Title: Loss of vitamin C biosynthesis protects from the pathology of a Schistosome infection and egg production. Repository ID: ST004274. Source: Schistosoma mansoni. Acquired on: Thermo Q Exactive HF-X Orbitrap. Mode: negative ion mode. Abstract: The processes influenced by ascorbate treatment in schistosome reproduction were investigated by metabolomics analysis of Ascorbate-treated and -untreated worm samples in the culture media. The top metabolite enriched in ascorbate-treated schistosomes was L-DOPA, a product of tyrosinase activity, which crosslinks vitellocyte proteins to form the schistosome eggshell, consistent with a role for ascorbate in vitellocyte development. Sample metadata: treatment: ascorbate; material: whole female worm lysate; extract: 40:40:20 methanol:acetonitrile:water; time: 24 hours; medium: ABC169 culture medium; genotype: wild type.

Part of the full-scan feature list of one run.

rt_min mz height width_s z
13.80 260.874 9.6e4 7 -
13.82 121.004 1.0e5 8 -
13.84 88.040 1.6e6 7 -
13.84 255.309 9.3e4 56 -
13.86 286.912 1.2e5 24 -
13.88 179.056 2.8e6 20 -
13.90 116.929 1.9e6 16 -
13.90 250.948 4.6e5 112 -
13.92 224.166 1.7e5 156 -
13.92 121.005 1.2e5 54 -
13.93 94.981 1.9e6 5 -
13.93 121.039 9.3e4 21 -
13.95 172.958 1.5e6 9 -
13.95 255.229 1.0e5 13 -
13.97 88.040 1.6e6 7 -
13.97 208.935 7.3e5 84 -
13.97 210.932 2.9e5 93 -
13.97 76.970 1.7e5 84 -
13.99 156.991 1.7e6 35 -
13.99 137.004 1.6e6 7 1
13.99 134.047 1.1e6 21 -
13.99 180.018 2.3e5 84 -
13.99 94.994 2.2e5 5 -
13.99 158.989 1.4e5 102 -
14.01 101.024 1.0e6 16 -
14.03 101.061 1.6e6 13 -
14.05 89.024 2.8e6 15 -
14.05 172.970 4.4e5 83 -
14.07 94.993 3.6e5 13 -
14.07 139.007 1.1e5 69 -
14.09 165.023 2.5e5 35 -
14.09 98.025 1.9e5 32 -
14.09 165.057 1.3e5 8 -
14.09 140.986 9.5e4 83 -
14.11 172.958 1.5e6 10 -
14.11 165.059 3.3e5 27 -
14.11 352.925 1.5e5 17 -
14.13 147.030 1.1e5 19 -
14.15 164.980 4.0e5 19 -
14.15 309.171 1.2e5 46 -
14.17 88.040 1.5e6 24 -
14.19 256.992 6.7e5 129 -
14.20 194.910 1.3e5 30 -
14.20 156.994 1.1e5 42 -
14.20 209.934 9.8e4 84 -
14.22 94.981 2.3e6 13 -
14.24 101.061 1.7e6 16 -
14.26 406.903 1.0e6 113 -
14.26 328.925 1.0e6 116 -
14.26 87.045 4.5e5 35 -
14.26 154.947 4.2e5 131 -
14.26 370.881 1.8e5 45 1
14.26 330.921 1.8e5 102 -
14.26 246.981 1.3e5 20 -
14.28 94.981 2.1e6 6 -
14.28 172.958 1.6e6 10 -
14.28 137.940 2.6e5 115 -
14.28 119.037 1.1e5 21 -
14.30 165.058 3.0e5 5 -
14.30 196.970 1.9e5 93 -
14.30 223.020 1.5e5 112 -
14.32 166.054 6.3e5 37 1
14.32 165.015 2.5e5 7 -
14.32 123.902 1.7e5 82 -
14.32 119.011 1.5e5 27 -
14.34 222.028 2.5e5 98 -
14.36 165.059 3.7e5 12 -
14.38 94.981 2.2e6 9 -
14.38 214.981 6.0e5 84 -
14.38 165.016 2.0e5 10 -
14.40 137.004 1.7e6 6 -
14.40 170.833 3.2e5 61 -
14.40 168.836 2.3e5 73 -
14.40 408.899 1.6e5 84 -
14.40 334.969 1.2e5 27 -
14.42 101.024 1.0e6 10 -
14.42 165.023 2.2e5 15 -
14.44 172.958 1.5e6 5 -
14.44 119.036 2.7e5 14 -
14.44 329.925 1.4e5 49 -
14.46 101.061 1.8e6 6 -
14.46 470.895 9.7e4 65 -
14.47 155.005 1.1e5 7 -
14.49 165.059 3.3e5 10 -
14.49 388.892 2.3e5 87 -
14.49 119.059 1.6e5 56 -
14.49 194.910 1.1e5 14 -
